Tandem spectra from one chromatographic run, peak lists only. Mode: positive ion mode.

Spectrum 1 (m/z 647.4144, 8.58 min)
strong (>30%): 647.415 587.383 281.138 235.139
medium (5-30%): 475.271 645.425 278.143 492.338 217.123 645.497 285.063 242.167 496.008 415.243

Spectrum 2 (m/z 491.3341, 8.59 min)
strong (>30%): 491.332
medium (5-30%): 265.061 321.119 379.223 162.907 207.134 361.795 326.817 318.802 378.195 208.090 489.332 380.207 351.819

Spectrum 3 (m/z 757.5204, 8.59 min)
strong (>30%): 757.518
medium (5-30%): 365.138 339.214 755.500 535.751 183.052 617.561 175.155 679.459 587.368 694.521 117.090 235.236 451.005

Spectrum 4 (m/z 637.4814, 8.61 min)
strong (>30%): 381.273 423.284 223.140 269.148 363.261 553.418 441.296 251.143 353.205
medium (5-30%): 335.200 311.156 637.487 224.139 465.334

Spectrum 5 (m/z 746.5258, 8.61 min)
strong (>30%): 603.532 117.089 195.001 604.543 175.137
medium (5-30%): 505.330 448.291 177.116 447.294 331.206 283.117 413.269 251.182 389.246

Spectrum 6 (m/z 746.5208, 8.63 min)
strong (>30%): 603.532 604.537 117.091 685.469 447.294 389.252 621.423
medium (5-30%): 561.365 605.534 413.262 505.337 737.530 175.126 679.465

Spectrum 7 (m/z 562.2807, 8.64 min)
strong (>30%): 247.204
medium (5-30%): 248.210 562.284 356.105 395.300 233.152 506.218 189.129
weak (<5%): 204.163 381.279 339.245 357.125 191.148 317.090

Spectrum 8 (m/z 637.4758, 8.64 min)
strong (>30%): 223.141 465.331 353.204 381.271 269.147 577.451
medium (5-30%): 335.190 553.416 635.455 578.460 145.122 193.090 223.187 140.070

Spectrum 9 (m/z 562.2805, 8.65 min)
strong (>30%): 247.201 248.207
medium (5-30%): 562.273 395.285 503.316 559.359 203.142 559.535 227.103 191.136 282.276 560.369 314.064 231.171

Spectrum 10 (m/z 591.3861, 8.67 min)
strong (>30%): 591.382 211.056 479.266 481.272 213.079 193.047 175.045
medium (5-30%): 103.047 212.055 589.363 311.366 249.112 269.137 589.317

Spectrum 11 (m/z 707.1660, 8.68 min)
strong (>30%): 707.167 563.501
medium (5-30%): 564.502 109.101 565.505 223.059 355.068 356.072 357.070 300.064
weak (<5%): 247.240 358.063 301.055 265.252

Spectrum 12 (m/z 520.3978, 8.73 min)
strong (>30%): 250.142 520.395 191.105 296.148
medium (5-30%): 278.141 232.130 251.148 149.094 408.273 210.119 209.115 409.282 237.114 173.093

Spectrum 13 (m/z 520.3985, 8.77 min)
strong (>30%): 250.142
medium (5-30%): 296.147 191.106 278.137 520.395 408.273 190.121 251.146 149.093 232.129 209.115 208.133 237.108
weak (<5%): 279.139

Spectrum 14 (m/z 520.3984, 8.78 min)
strong (>30%): 250.142 191.105
medium (5-30%): 520.399 278.136 251.144 296.148 149.095 190.120 408.271 232.130 163.110 209.115 192.110 181.122

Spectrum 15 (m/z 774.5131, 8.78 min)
strong (>30%): 774.520
medium (5-30%): 334.165 714.491 288.160 352.174 715.490 712.470 289.163 117.087 603.375 772.501
weak (<5%): 408.243 654.466 505.337

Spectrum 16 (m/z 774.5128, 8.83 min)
strong (>30%): 774.514 603.441
medium (5-30%): 772.496 715.510 712.471 422.255 714.483 184.066 602.352 334.160 296.130 371.223 331.210 662.389

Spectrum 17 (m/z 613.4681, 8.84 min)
strong (>30%): 241.069 169.048 221.044 239.053 195.066 151.070 223.058 149.058
medium (5-30%): 222.042 169.084 240.054 179.070 197.072 193.047

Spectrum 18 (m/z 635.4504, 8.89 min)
strong (>30%): 635.447
medium (5-30%): 633.442 521.319 522.315 520.338 621.517 523.335 197.086 325.208 409.200 264.104 119.084 299.099 269.225

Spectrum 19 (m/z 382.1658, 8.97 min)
strong (>30%): 199.965 298.308
medium (5-30%): 165.976 201.961 300.314 299.306 166.981 380.382 340.359 298.272 329.133 197.063 201.940 202.955

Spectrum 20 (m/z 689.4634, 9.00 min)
strong (>30%): 689.464 309.132
medium (5-30%): 550.505 547.470 686.469 549.495 263.130 282.282 98.103 469.183 163.145 219.210 153.126 149.133

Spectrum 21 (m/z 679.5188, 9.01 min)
strong (>30%): 391.259 392.266 465.331
medium (5-30%): 537.487 679.528 279.136 595.454 251.133 393.264 95.088 521.397 353.208 153.103 203.179

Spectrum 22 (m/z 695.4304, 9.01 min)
strong (>30%): 695.427
medium (5-30%): 120.964 190.897 109.105 523.465 198.114 655.937 282.275 551.491 189.111 299.260 568.457 575.474 228.086

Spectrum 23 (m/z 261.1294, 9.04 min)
strong (>30%): 261.130
medium (5-30%): 120.080 131.059 159.091 184.100 217.092 199.996 176.080
weak (<5%): 243.161

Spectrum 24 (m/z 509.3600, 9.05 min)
strong (>30%): 509.365 398.236
medium (5-30%): 397.232 109.099 175.068 493.018 425.815 123.082 191.147 488.443 397.287 321.166 340.923 350.671

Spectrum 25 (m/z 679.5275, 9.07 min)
strong (>30%): 335.194 336.196 595.470 465.322 537.482 409.271
medium (5-30%): 679.530 353.204 466.346 391.287 336.171 279.138 392.254 349.254

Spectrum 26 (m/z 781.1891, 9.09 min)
strong (>30%): 781.187 357.070 355.069
medium (5-30%): 356.073 281.054 359.032 323.150 741.480 147.060 286.015 593.376 305.146 495.309 467.187

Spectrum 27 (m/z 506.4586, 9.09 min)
strong (>30%): 224.236 270.239
medium (5-30%): 225.245 156.176 163.155 95.084 503.452 503.307 296.968 393.257 129.041 318.079 251.047 277.137

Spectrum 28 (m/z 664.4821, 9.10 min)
strong (>30%): 664.478 440.227 552.349 622.023
medium (5-30%): 553.353 492.332 661.459 496.287 177.111 550.370 291.125 509.366 639.912 293.182

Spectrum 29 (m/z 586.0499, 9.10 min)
strong (>30%): 558.023
medium (5-30%): 583.264 455.989 475.976 393.971 170.969 376.336 496.013 537.254 174.051 147.108 458.295 190.905 229.919

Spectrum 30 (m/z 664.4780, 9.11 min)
strong (>30%): 552.356 664.479 260.126 440.217 622.034
medium (5-30%): 553.349 334.202 336.216 346.279 115.078 380.211 623.023 285.242 510.343

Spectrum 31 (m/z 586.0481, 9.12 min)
strong (>30%): 558.013
medium (5-30%): 125.987 475.995 586.046 455.981 557.912 559.021 131.074 312.126 194.122 191.128 393.979 255.207 402.223

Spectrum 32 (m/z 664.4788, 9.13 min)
strong (>30%): 664.478 552.352 380.203 440.226
medium (5-30%): 662.492 492.342 553.348 334.204 390.267 278.138 95.083 290.210 216.137 260.123

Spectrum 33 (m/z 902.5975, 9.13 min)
strong (>30%): 902.596
medium (5-30%): 900.590 230.078 164.010 364.234 462.247 589.525 786.493 372.052 564.994 350.135 587.359 730.486 177.086

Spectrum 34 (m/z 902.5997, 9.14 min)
strong (>30%): 902.599
medium (5-30%): 406.191 342.169 364.181 344.183 900.580 537.486 844.576 425.238 261.165 124.086 564.868 327.124 388.094

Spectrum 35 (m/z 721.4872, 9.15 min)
strong (>30%): 721.492 578.517 719.477 719.518
medium (5-30%): 549.340 267.086 462.285 327.075 495.265 308.159 350.157 420.273 717.546 718.547

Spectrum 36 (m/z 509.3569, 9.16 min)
strong (>30%): 509.364 397.231
medium (5-30%): 123.077 254.245 109.104 225.231 173.075 257.200 224.233 184.075 163.099 398.235 397.294 325.214

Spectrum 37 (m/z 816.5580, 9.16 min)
strong (>30%): 816.553 814.545 815.036
medium (5-30%): 314.134 323.114 281.094 179.070 757.520 814.474 217.088 399.209 405.240 705.437 147.113

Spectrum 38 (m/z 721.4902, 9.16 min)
strong (>30%): 308.166 719.491 195.002 577.515 249.080 462.288 332.158 578.499 272.123 350.161 244.131 405.276 521.395 245.117

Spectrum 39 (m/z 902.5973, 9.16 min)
strong (>30%): 902.590 900.576
medium (5-30%): 564.239 565.243 175.080 309.126 163.109 324.154 417.197 110.069 107.045 528.294 360.174 164.113

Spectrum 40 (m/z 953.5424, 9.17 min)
strong (>30%): 563.229 619.294 731.426 675.352 163.111 564.242
medium (5-30%): 676.372 620.295 149.060 415.172 732.424 205.125 729.290 471.242

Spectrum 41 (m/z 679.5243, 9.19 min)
strong (>30%): 391.258 465.331 353.206 279.137 595.474 409.265 466.333 335.199
medium (5-30%): 177.089 392.266 336.200 679.522 677.404 409.210

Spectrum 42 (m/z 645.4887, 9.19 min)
strong (>30%): 177.089 193.120 309.202
medium (5-30%): 337.238 265.176 178.094 286.142 266.177 190.125 194.122 469.346
weak (<5%): 287.145 397.296 425.327

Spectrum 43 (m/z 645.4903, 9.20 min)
strong (>30%): 177.087 193.119
medium (5-30%): 265.174 337.234 309.203 190.123 178.086 378.217 469.348 266.176 643.508 249.144 286.139
weak (<5%): 304.153

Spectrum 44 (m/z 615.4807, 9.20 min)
strong (>30%): 177.086 193.118
medium (5-30%): 337.235 309.201 469.350 178.088 223.058 241.072 237.147 497.371 338.228
weak (<5%): 191.101 151.065 193.146

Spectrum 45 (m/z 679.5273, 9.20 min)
strong (>30%): 335.199 391.259 392.262 595.468 279.128 465.330 409.266 353.201 336.196 679.521
medium (5-30%): 178.087 466.339 521.391 177.084

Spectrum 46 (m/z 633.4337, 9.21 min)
strong (>30%): 523.325 521.314 241.062 197.074 224.053 475.315 525.282 169.056 163.155 447.239 524.339 193.110 322.197 213.074

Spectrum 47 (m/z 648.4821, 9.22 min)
strong (>30%): 286.141 177.088 378.230 304.151 190.127
medium (5-30%): 350.161 648.487 287.146 322.164 332.224 379.231 245.120 536.356 406.227

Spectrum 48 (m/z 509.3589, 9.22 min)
strong (>30%): 509.360 397.235
medium (5-30%): 398.247 285.105 153.066 285.080 165.083 157.104 289.776 371.786 412.264 444.031 507.402
weak (<5%): 209.160

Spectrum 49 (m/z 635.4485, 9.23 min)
strong (>30%): 635.448 633.423
medium (5-30%): 523.321 521.301
weak (<5%): 501.261 149.088 447.235 379.030 207.028 251.187 117.959 243.073 173.071 346.141

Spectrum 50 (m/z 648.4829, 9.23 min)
strong (>30%): 286.144 378.226 406.222 190.120 177.087 287.148 322.165 304.154
medium (5-30%): 648.476 360.214 245.118 379.228 276.161 332.223

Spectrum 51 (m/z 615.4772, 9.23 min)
strong (>30%): 177.087 193.118 241.069 195.064 223.060
medium (5-30%): 221.046 178.092 169.086 338.239 337.230 469.351 167.069 179.070 179.040

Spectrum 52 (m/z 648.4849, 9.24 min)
strong (>30%): 286.144 378.224 304.156 190.118 406.222 322.163
medium (5-30%): 648.486 360.217 350.157 245.117 276.157 287.144 332.222 258.146

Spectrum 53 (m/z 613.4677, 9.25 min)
strong (>30%): 221.048 177.088 223.061 195.065 241.072 151.072 179.035 197.075 239.053 169.046
medium (5-30%): 196.066 179.066 169.087 215.054

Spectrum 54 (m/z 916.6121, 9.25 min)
strong (>30%): 916.616
medium (5-30%): 149.100 315.167 286.182 635.454 172.928 380.206 636.485 317.160 471.290 360.190 806.476 798.585 748.499

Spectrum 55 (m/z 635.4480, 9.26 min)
strong (>30%): 633.437 635.450 521.308
medium (5-30%): 197.078 523.326 522.308 447.234 521.261 409.195 523.291 107.081 115.085 245.114 537.522

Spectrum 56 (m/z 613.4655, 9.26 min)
strong (>30%): 221.042 241.073 195.064 177.086 151.075 239.055 197.078
medium (5-30%): 179.027 337.240 149.059 193.114 242.082 169.100 184.086

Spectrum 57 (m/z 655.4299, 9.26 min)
strong (>30%): 655.436 221.047
medium (5-30%): 127.077 147.117 334.171 241.074 311.259 149.058 477.327 152.051 653.738 418.266 304.221 281.253

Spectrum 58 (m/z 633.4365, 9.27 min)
strong (>30%): 633.430
medium (5-30%): 521.307 197.082 522.311 465.249 521.255 109.092
weak (<5%): 523.312 397.173 135.116 241.061 409.178 524.325 145.102

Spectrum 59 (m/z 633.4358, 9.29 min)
strong (>30%): 633.440 521.318
medium (5-30%): 183.067 522.322 409.193 241.130 501.195 361.026 353.284 331.168 337.133 631.468 631.400 159.119

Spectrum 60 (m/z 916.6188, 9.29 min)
strong (>30%): 378.186 360.181 856.589 314.177 914.576 342.165 682.298 748.471 316.016 332.190 748.530 778.564 856.486 857.593

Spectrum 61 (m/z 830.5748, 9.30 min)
strong (>30%): 830.576
medium (5-30%): 334.161 828.580 217.107 350.165 335.161 770.542 388.136 490.282 293.173 376.174 716.440
weak (<5%): 147.117 719.459

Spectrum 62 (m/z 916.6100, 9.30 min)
strong (>30%): 916.615
medium (5-30%): 914.597 332.181 856.599 744.498 207.025 360.176 338.174 420.193 844.043
weak (<5%): 748.525 747.481 334.918 316.165

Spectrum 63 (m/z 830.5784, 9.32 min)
strong (>30%): 830.573
medium (5-30%): 334.160 828.556 770.561 771.553
weak (<5%): 316.145 718.463 256.964 770.524 716.424 260.156 563.511 750.396 306.166

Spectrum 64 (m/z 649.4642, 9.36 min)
strong (>30%): 649.464
medium (5-30%): 647.445 537.348 213.077 538.340 365.192 535.320 211.054
weak (<5%): 167.070 199.109 193.048 412.295 304.148 226.120

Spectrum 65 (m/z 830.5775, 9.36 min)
strong (>30%): 830.574
medium (5-30%): 770.549 334.169 771.561 828.567 288.160 658.424 306.172 131.047 719.443 544.276 316.155 124.088
weak (<5%): 270.144

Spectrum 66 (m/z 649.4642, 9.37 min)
strong (>30%): 649.462 647.445
medium (5-30%): 537.342 535.317 213.076 230.113 229.068 538.330 207.133 193.052 294.133 211.059 378.229 477.318

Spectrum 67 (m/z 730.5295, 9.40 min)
strong (>30%): 589.516 730.519 293.171 591.527 590.521
medium (5-30%): 250.143 207.136 350.196 135.118 294.138 477.320 391.278 396.268 425.277

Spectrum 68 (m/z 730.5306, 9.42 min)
strong (>30%): 589.521 730.522 250.144 590.515 591.513
medium (5-30%): 293.168 222.159 382.221 294.170 295.135 563.488 207.135 685.469 391.287

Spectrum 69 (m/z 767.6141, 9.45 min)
strong (>30%): 308.146 157.120
medium (5-30%): 290.124 245.119 382.218 321.088 173.158 625.543 246.144 430.310 215.167 312.241 352.133 219.082

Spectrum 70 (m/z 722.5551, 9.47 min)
strong (>30%): 308.148 262.142 244.133 251.092
medium (5-30%): 552.441 290.142 280.152 216.137 234.152 326.161 309.150 205.087 174.129 290.104

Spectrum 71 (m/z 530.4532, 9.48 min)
strong (>30%): 530.459
medium (5-30%): 101.024 338.148 174.098 451.784 402.225 175.017 491.337 430.191 467.821 361.151 314.796 469.186 340.113

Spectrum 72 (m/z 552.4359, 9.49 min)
strong (>30%): 552.433
medium (5-30%): 224.242 251.161 135.074 271.198 357.221 165.092 281.007 233.141 235.169 273.125 193.156 270.270 550.538

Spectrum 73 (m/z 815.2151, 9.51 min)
strong (>30%): 355.069 281.053 299.064 239.095 285.009 167.055 225.043
medium (5-30%): 341.019 221.081 356.075 282.053 149.044 300.059 415.038

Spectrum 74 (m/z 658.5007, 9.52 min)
strong (>30%): 658.501 656.486
medium (5-30%): 544.361 546.377 432.235 545.364 547.378
weak (<5%): 434.254 433.238 320.107 414.229 95.087 548.376 305.176

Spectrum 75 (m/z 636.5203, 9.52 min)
strong (>30%): 264.124 262.106 220.095 192.137
medium (5-30%): 236.126 190.120 265.126 218.116 216.104 225.072 163.111 263.109 280.118 238.107

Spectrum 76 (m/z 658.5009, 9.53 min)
strong (>30%): 658.502
medium (5-30%): 656.485 546.373 544.361 434.249 547.379 432.237
weak (<5%): 545.355 548.378 433.247 416.235 576.431 370.232 477.315

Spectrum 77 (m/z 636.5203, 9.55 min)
strong (>30%): 264.122
medium (5-30%): 190.122 236.129 192.135 218.116 150.090 265.128 163.108 237.133 282.134 220.097 165.124
weak (<5%): 310.307 246.112

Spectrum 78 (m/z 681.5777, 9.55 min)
strong (>30%): 264.121
medium (5-30%): 265.119 192.139 678.394 202.089 122.024 266.132 107.091 679.552 266.112 248.113 220.096 297.233 222.083

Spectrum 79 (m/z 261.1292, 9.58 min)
strong (>30%): 261.131
medium (5-30%): 105.069 228.893 173.054 117.958 233.893 218.178 202.093
weak (<5%): 135.027

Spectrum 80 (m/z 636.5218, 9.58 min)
strong (>30%): 264.120 236.127
medium (5-30%): 190.121 192.135 218.117 265.125 262.110 165.127 193.138 220.135 246.109 264.087 311.306 327.327

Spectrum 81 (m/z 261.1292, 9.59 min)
strong (>30%): 261.130
medium (5-30%): 192.867 145.100 95.068 108.076 165.087 151.068 186.048 184.094 183.087 200.884 207.090

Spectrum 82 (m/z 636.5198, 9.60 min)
strong (>30%): 264.119 265.130 236.125 190.121
medium (5-30%): 209.114 327.338 216.095 163.111 168.088 579.459 166.128 579.354 165.123 319.145

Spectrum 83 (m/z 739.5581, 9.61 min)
strong (>30%): 575.427
medium (5-30%): 739.568 576.440 302.208 147.066 308.155 570.371 177.089 577.434 247.056 344.978 301.251 195.000 351.304

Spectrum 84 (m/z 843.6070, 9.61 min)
strong (>30%): 843.603 783.586
medium (5-30%): 784.585 761.636 323.156 277.153 142.112 108.042 671.463 436.278 761.547 437.277 601.418 471.217

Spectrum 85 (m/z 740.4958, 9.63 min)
strong (>30%): 575.430 740.495 576.431
medium (5-30%): 575.389 299.064 463.300 577.446 195.008 300.260 738.529 684.504 179.063 301.118 639.413

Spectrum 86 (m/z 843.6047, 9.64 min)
strong (>30%): 843.615
medium (5-30%): 783.584 784.579 731.497 761.607 341.167 786.601 267.097 154.084 438.694 762.644 763.640 518.276 801.075

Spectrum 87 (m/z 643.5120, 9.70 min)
strong (>30%): 177.086 193.117 337.230
medium (5-30%): 497.370 178.089 338.232 498.375 249.139
weak (<5%): 194.120 265.178 115.085 353.265 233.167 499.376

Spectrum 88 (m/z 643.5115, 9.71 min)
strong (>30%): 177.086 193.118 337.233
medium (5-30%): 497.374 178.090 209.151 179.104 338.233 265.177 194.120 498.382
weak (<5%): 353.267 339.237 249.139

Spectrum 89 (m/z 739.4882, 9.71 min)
strong (>30%): 739.492
medium (5-30%): 701.430
weak (<5%): 573.457 113.090 145.102 403.246 405.353 447.218 198.968 589.450 253.259 269.010 369.152 672.539

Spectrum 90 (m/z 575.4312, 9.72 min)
strong (>30%): 573.490 351.168 490.753 463.298 182.046 159.115 271.249 207.147 231.039 443.697 140.070 400.387 432.932 343.962

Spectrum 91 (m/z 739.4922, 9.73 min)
strong (>30%): 739.497
medium (5-30%): 279.139 567.315 511.264 736.512 623.388 341.029 723.755 736.451 243.150 216.930 267.090 297.142 177.097

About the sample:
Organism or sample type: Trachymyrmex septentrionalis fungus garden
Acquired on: maXis
Sample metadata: material: fungus garden; method: C18 UHPLC, maXis Q-TOF ESI; extract: DCM:MeOH 2:1
Title: 20180213 NSF FGA metadata MassIVE
Accession: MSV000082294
